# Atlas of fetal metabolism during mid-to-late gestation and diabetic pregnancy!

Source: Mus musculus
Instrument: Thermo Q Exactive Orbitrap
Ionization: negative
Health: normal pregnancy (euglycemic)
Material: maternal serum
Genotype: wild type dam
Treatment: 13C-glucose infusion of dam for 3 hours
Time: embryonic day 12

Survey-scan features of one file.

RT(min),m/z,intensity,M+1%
6.85,157.0125,9.9e4,-
6.85,214.0476,9.5e4,-
6.85,196.8322,9.2e4,-
6.85,174.9452,8.5e4,-
6.85,220.0674,8.0e4,-
6.85,188.0915,7.9e4,-
6.85,132.0560,7.6e4,-
6.85,335.9802,7.4e4,-
6.85,364.9517,7.2e4,-
6.85,212.9268,7.1e4,-
6.85,222.0640,6.8e4,-
6.85,120.0108,6.8e4,-
6.85,276.9303,6.7e4,-
6.85,291.0822,6.4e4,-
6.85,363.9700,6.3e4,-
6.85,100.9694,6.0e4,-
6.85,181.0272,5.6e4,-
6.90,114.0292,5.2e5,-
6.90,170.8316,4.7e5,-
6.90,319.0047,4.5e5,31
6.90,283.0286,4.4e5,23
6.90,289.0488,2.6e5,-
6.90,257.0534,2.5e5,-
6.90,263.0734,2.4e5,-
6.90,172.8284,2.3e5,-
6.90,158.0320,2.3e5,-
6.90,218.9395,2.1e5,-
6.90,72.9415,2.0e5,-
6.90,196.0631,1.9e5,-
6.90,152.8819,1.8e5,-
6.90,150.8849,1.7e5,-
6.90,318.0083,1.5e5,-
6.90,326.0635,1.5e5,-
6.90,176.0079,1.5e5,-
6.90,344.0731,1.5e5,-
6.90,220.9363,1.4e5,-
6.90,258.0567,1.2e5,-
6.90,110.8973,1.1e5,-
6.90,98.9389,1.1e5,-
6.90,322.0148,1.1e5,-
6.90,265.0705,1.1e5,-
6.90,254.9374,1.0e5,-
6.90,98.9911,9.8e4,-
6.90,254.1054,9.7e4,-
6.90,210.8407,9.4e4,-
6.90,140.0084,8.7e4,-
6.90,286.0386,7.6e4,-
6.90,186.0868,6.9e4,-
6.90,309.0196,6.5e4,-
6.90,260.0632,6.1e4,-
6.90,361.9728,5.9e4,-
6.90,349.9613,5.5e4,-
6.90,212.8380,3.9e4,-
6.95,215.0206,5.2e5,-
6.95,215.0230,4.0e5,-
6.95,325.0250,3.4e5,-
6.95,215.1128,3.3e5,-
6.95,168.8346,2.8e5,-
6.95,147.0394,2.1e5,-
6.95,217.0633,1.9e5,-
6.95,176.0549,1.5e5,-
6.95,351.0559,1.4e5,-
6.95,223.0395,1.4e5,-
6.95,327.0220,1.3e5,-
6.95,96.9205,1.3e5,-
6.95,216.1173,1.0e5,-
6.95,233.0766,1.0e5,-
6.95,70.9445,9.6e4,-
6.95,259.0505,8.7e4,-
6.95,96.9551,8.2e4,-
6.95,102.0180,8.1e4,-
6.95,215.0058,7.9e4,-
6.95,247.0484,7.9e4,-
6.95,154.8791,6.8e4,-
6.95,209.0288,6.4e4,-
6.95,154.9266,6.2e4,-
6.95,185.0093,5.5e4,-
7.01,263.9977,3.7e5,-
7.01,96.9700,3.2e5,-
7.01,265.9958,3.1e5,-
7.01,225.0526,2.9e5,-
7.01,133.0504,2.7e5,-
7.01,96.9941,2.0e5,-
7.01,96.9434,1.9e5,-
7.01,96.9717,1.8e5,-
7.01,223.0839,1.8e5,-
7.01,275.0528,1.7e5,-
7.01,223.0372,1.4e5,-
7.01,223.0095,1.2e5,-
7.01,161.0075,1.2e5,-
7.01,96.9811,9.5e4,-
7.01,304.1330,7.9e4,-
7.01,277.0496,6.9e4,-
7.01,182.9336,6.6e4,-
7.01,189.0756,5.9e4,-
7.01,167.8350,3.1e4,-
7.06,403.0522,5.9e5,-
7.06,200.0664,3.9e5,-
7.06,215.0737,2.0e5,-
7.06,235.9847,1.5e5,-
7.06,233.9872,1.5e5,-
7.06,221.0307,1.3e5,-
7.06,387.1110,1.3e5,-
7.06,322.1336,1.3e5,-
7.06,216.9453,1.3e5,-
7.06,215.9516,1.2e5,-
7.06,375.1132,1.1e5,-
7.06,214.0162,9.3e4,-
7.06,216.9546,8.3e4,-
7.06,217.9567,7.0e4,-
7.06,218.0669,5.6e4,-
7.06,217.9473,4.9e4,-
7.11,389.1183,6.0e5,27
7.11,383.0979,5.9e5,-
7.11,214.9490,4.0e5,-
7.11,292.0710,3.9e5,-
7.11,220.9657,3.8e5,-
7.11,386.1079,3.0e5,-
7.11,384.1011,2.8e5,-
7.11,385.1043,2.7e5,-
7.11,212.0193,2.2e5,-
7.11,382.1020,1.7e5,-
7.11,214.9870,1.5e5,-
7.11,215.0547,1.5e5,-
7.11,294.0679,1.4e5,-
7.11,316.1134,1.4e5,-
7.11,242.0788,1.4e5,-
7.11,221.0052,1.4e5,-
7.11,115.0020,1.3e5,-
7.11,222.9612,1.3e5,-
7.11,309.1303,1.2e5,-
7.11,381.1328,1.2e5,-
7.11,221.0756,1.2e5,-
7.11,324.0605,9.4e4,-
7.11,277.0315,8.2e4,-
7.11,409.0999,7.7e4,-
7.11,286.0241,7.6e4,-
7.11,192.0343,7.1e4,-
7.11,229.0820,6.9e4,-
7.11,280.0627,6.8e4,-
7.16,215.1167,4.7e5,-
7.16,318.0943,4.0e5,-
7.16,171.0047,2.3e5,-
7.16,154.0404,1.3e5,-
7.16,293.0089,1.3e5,-
7.16,155.0576,1.2e5,-
7.16,359.1080,1.2e5,-
7.16,335.1275,1.1e5,-
7.16,217.1156,1.1e5,-
7.16,318.0402,8.9e4,-
7.16,154.0541,8.2e4,-
7.16,170.0557,7.4e4,-
7.16,285.0739,7.3e4,-
7.16,283.0519,6.3e4,-
7.21,221.1403,4.4e5,-
7.21,181.9644,4.0e5,-
7.21,282.0640,3.6e5,-
7.21,288.0842,3.3e5,-
7.21,340.1440,3.0e5,23
7.21,334.1241,3.0e5,-
7.21,166.0372,2.8e5,-
7.21,372.1186,2.5e5,-
7.21,297.1070,2.3e5,-
7.21,188.0192,2.0e5,-
7.21,103.9973,2.0e5,-
7.21,282.0503,1.8e5,-
7.21,216.1205,1.5e5,-
7.21,223.1384,1.4e5,-
7.21,215.0176,1.3e5,-
7.21,283.0671,1.2e5,-
7.21,217.1234,1.1e5,-
7.21,299.0293,1.1e5,-
7.21,89.0137,9.2e4,-
7.21,168.0342,9.0e4,-
7.21,284.0705,8.0e4,-
7.21,223.0634,7.7e4,-
7.21,336.1307,7.6e4,-
7.21,218.0272,7.4e4,-
7.21,549.1731,7.2e4,-
7.21,197.0207,5.6e4,-
7.21,218.1181,5.0e4,-
7.21,468.1463,4.9e4,-
7.26,214.9975,5.5e5,-
7.26,221.0165,5.2e5,-
7.26,366.1072,4.1e5,-
7.26,371.1159,3.9e5,-
7.26,79.9552,2.6e5,-
7.26,378.1478,2.4e5,-
7.26,279.0756,2.1e5,-
7.26,223.0122,1.9e5,-
7.26,216.0010,1.7e5,-
7.26,216.9951,1.6e5,-
7.26,215.0104,1.4e5,-
7.26,221.0271,1.3e5,-
7.26,182.9361,1.2e5,-
7.26,150.0472,1.2e5,-
7.26,407.0778,1.2e5,-
7.26,217.0015,1.1e5,-
7.26,88.0296,8.6e4,-
7.26,218.0049,8.3e4,-
